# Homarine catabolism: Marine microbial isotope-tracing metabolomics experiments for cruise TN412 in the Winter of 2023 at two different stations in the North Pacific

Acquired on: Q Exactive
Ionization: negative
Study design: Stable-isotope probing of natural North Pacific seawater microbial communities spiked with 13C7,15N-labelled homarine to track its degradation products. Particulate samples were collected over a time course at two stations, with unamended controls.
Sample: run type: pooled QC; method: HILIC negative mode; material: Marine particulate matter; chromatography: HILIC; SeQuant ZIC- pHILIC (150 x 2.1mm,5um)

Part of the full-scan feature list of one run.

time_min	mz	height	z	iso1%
11.43	87.044	2.4e5	-	-
11.46	90.970	2.8e5	-	-
11.53	106.040	3.8e5	-	-
11.57	115.003	1.2e6	1	4
11.57	71.013	4.0e5	-	-
11.60	166.054	6.1e5	-	-
11.67	255.233	3.7e5	1	18
11.70	61.987	3.1e6	-	-
11.70	80.964	4.8e5	-	-
11.70	73.028	2.4e5	-	-
11.71	174.954	2.5e5	-	-
11.73	94.979	8.8e6	-	-
11.73	232.925	5.4e5	-	-
11.73	173.957	3.7e5	1	15
11.73	194.939	3.1e5	-	-
11.74	172.957	3.7e6	-	-
11.74	154.947	1.5e6	-	-
11.74	76.969	1.1e6	-	-
11.74	124.006	1.0e6	-	-
11.74	95.979	5.0e5	-	-
11.74	208.934	4.4e5	-	-
11.74	96.976	3.6e5	-	-
11.78	80.916	1.4e6	-	-
11.78	100.985	1.4e6	-	-
11.78	78.918	1.3e6	-	-
11.78	122.967	1.3e6	-	-
11.78	96.969	9.4e5	-	-
11.78	74.961	5.7e5	-	-
11.78	166.957	5.3e5	-	-
11.78	80.011	3.9e5	-	-
11.78	144.975	2.3e5	-	-
11.79	128.032	1.1e6	-	-
11.81	91.021	2.6e5	-	-
11.82	248.973	3.1e7	1	2
11.82	162.959	2.9e6	-	-
11.82	228.932	1.7e6	-	-
11.82	188.939	8.0e5	-	-
11.82	180.926	7.1e5	-	-
11.82	246.898	6.5e5	-	-
11.82	294.904	5.9e5	-	-
11.82	334.897	5.4e5	-	-
11.82	400.868	4.1e5	-	-
11.82	268.925	2.2e5	-	-
11.93	106.040	7.2e5	-	-
11.95	87.044	2.8e5	-	-
11.96	115.075	2.5e5	-	-
12.03	267.072	3.5e6	1	10
12.03	80.964	4.5e5	-	-
12.03	289.054	4.0e5	1	13
12.06	145.061	5.6e5	-	-
12.07	93.033	2.2e5	-	-
12.09	106.040	6.8e5	-	-
12.09	121.028	5.8e5	-	-
12.10	61.987	1.9e6	-	-
12.20	165.019	1.8e6	1	9
12.20	80.964	5.2e5	-	-
12.21	121.028	8.1e5	1	7
12.21	341.109	6.4e5	1	15
12.23	87.044	2.7e5	-	-
12.26	106.040	5.0e5	-	-
12.26	76.969	4.1e5	-	-
12.32	61.987	1.7e6	-	-
12.43	122.967	2.8e5	-	-
12.49	104.034	5.0e5	-	-
12.51	61.987	1.7e6	-	-
12.51	106.040	4.7e5	-	-
12.73	128.034	7.3e5	1	7
12.73	147.042	5.9e5	1	15
12.74	146.045	5.5e6	1	7
12.74	102.055	7.9e5	1	7
12.76	168.027	7.8e5	1	9
12.76	152.059	7.7e5	-	-
12.76	151.062	5.0e5	-	-
12.76	315.081	2.7e5	-	-
12.77	208.020	2.6e5	-	-
12.87	317.055	4.1e5	-	-
12.92	106.040	4.7e5	-	-
12.92	210.059	2.2e5	-	-
12.93	158.008	2.8e5	-	-
12.95	115.075	2.6e5	-	-
12.95	61.115	2.2e5	-	-
12.95	93.033	2.2e5	-	-
12.98	80.964	1.0e6	-	-
12.98	132.029	7.5e5	1	6
12.99	61.987	1.8e6	-	-
12.99	106.040	7.4e5	-	-
13.07	83.024	2.2e5	-	-
13.12	61.996	5.1e5	-	-
13.15	61.987	1.8e6	-	-
13.15	215.074	2.3e5	-	-
13.26	61.001	3.0e5	-	-
13.34	61.001	4.8e5	-	-
13.37	117.018	7.0e5	1	7
13.37	106.040	4.5e5	-	-
13.37	147.029	2.9e5	-	-
13.40	162.959	1.1e6	-	-
13.40	228.932	8.7e5	-	-
13.40	100.985	6.6e5	-	-
13.40	400.868	6.0e5	-	-
13.40	188.939	5.5e5	-	-
13.40	294.904	5.3e5	-	-
13.40	122.967	4.9e5	-	-
13.40	334.897	4.7e5	-	-
13.40	80.916	2.3e5	-	-
13.40	166.957	2.3e5	-	-
13.40	61.002	2.3e5	-	-
13.45	133.013	1.5e6	1	5
13.59	106.040	3.7e5	-	-
13.65	106.040	4.8e5	-	-
13.67	61.001	3.1e5	-	-
13.74	61.996	4.3e5	-	-
13.78	61.987	1.4e6	-	-
13.82	103.998	3.0e5	-	-
13.90	61.987	1.4e6	-	-
13.90	175.024	4.8e5	1	8
13.90	106.040	3.6e5	-	-
13.90	103.003	3.5e5	-	-
13.96	179.056	2.8e5	-	-
14.01	133.013	1.5e6	1	7
14.02	165.019	8.4e5	1	9
14.04	61.987	1.4e6	-	-
14.04	121.028	2.5e5	-	-
14.07	61.001	3.5e5	-	-
14.15	106.040	4.3e5	-	-
14.21	61.996	4.5e5	-	-
14.24	90.970	4.4e5	-	-
14.26	156.942	2.6e5	-	-
14.32	106.040	3.2e5	-	-
14.34	61.987	1.4e6	-	-
14.34	400.868	3.7e5	-	-
14.34	334.896	3.4e5	-	-
14.41	294.904	4.9e5	-	-
14.41	400.868	4.4e5	-	-
14.41	334.897	3.9e5	-	-
14.48	61.001	3.9e5	-	-
14.57	106.040	2.9e5	-	-
14.73	61.996	3.9e5	-	-
14.79	94.992	3.3e5	-	-
14.82	106.040	3.1e5	-	-
14.89	135.944	2.7e5	-	-
14.95	200.986	3.7e5	-	-
14.96	314.877	3.1e5	-	-
14.98	118.941	7.8e6	-	-
14.98	216.909	3.3e6	-	-
14.98	61.987	2.2e6	-	-
14.99	62.996	5.8e6	-	-
14.99	157.015	4.6e5	-	-
15.01	96.711	5.7e5	-	-
15.03	61.996	1.0e6	-	-
15.04	292.895	1.3e6	-	-
15.04	198.919	4.7e5	-	-
15.06	96.959	1.1e9	-	-
15.06	194.927	1.7e8	1	0
15.06	98.955	4.7e7	-	-
15.06	98.963	8.7e6	-	-
15.06	97.958	8.4e6	-	-
15.06	195.927	2.7e6	-	-
15.06	226.913	3.2e5	-	-
15.07	79.956	4.7e6	-	-
15.07	176.916	1.8e6	-	-
15.09	61.001	7.9e5	-	-
15.09	100.959	5.3e5	-	-
15.09	213.073	4.5e5	-	-
15.09	87.044	4.5e5	-	-
15.10	96.888	4.1e5	-	-
15.12	96.941	1.9e6	-	-
15.13	97.207	1.2e6	-	-
15.13	61.115	3.8e5	-	-
15.15	96.712	1.1e6	-	-
15.15	174.937	4.7e5	-	-
15.15	115.075	3.7e5	-	-
15.16	97.963	1.8e6	-	-
15.21	61.995	8.6e6	-	-
15.23	87.044	3.7e5	-	-
15.24	91.021	3.2e5	-	-
15.24	96.889	2.6e5	-	-
15.26	215.074	2.8e5	-	-
15.27	75.008	2.6e5	-	-
15.29	93.033	2.6e5	-	-
15.31	62.996	6.0e6	1	2
15.32	101.060	2.2e5	-	-
15.35	88.987	2.5e6	-	-
15.35	61.998	2.6e5	-	-
15.39	96.942	3.9e5	-	-
15.40	88.987	2.7e6	-	-
15.40	97.958	2.1e6	-	-
15.42	73.028	2.9e5	-	-
15.47	88.987	2.0e6	-	-
15.50	314.877	2.7e5	-	-
15.62	96.969	2.4e5	-	-
15.64	336.859	3.5e5	-	-
15.72	61.987	1.3e6	-	-
15.80	106.040	4.2e5	-	-
15.83	94.979	6.9e5	-	-
15.97	175.024	4.6e5	-	-
15.99	209.009	2.5e5	-	-
16.05	61.987	1.1e6	-	-
16.28	106.040	4.5e5	-	-
16.31	94.979	7.3e5	-	-
16.47	61.987	1.1e6	-	-
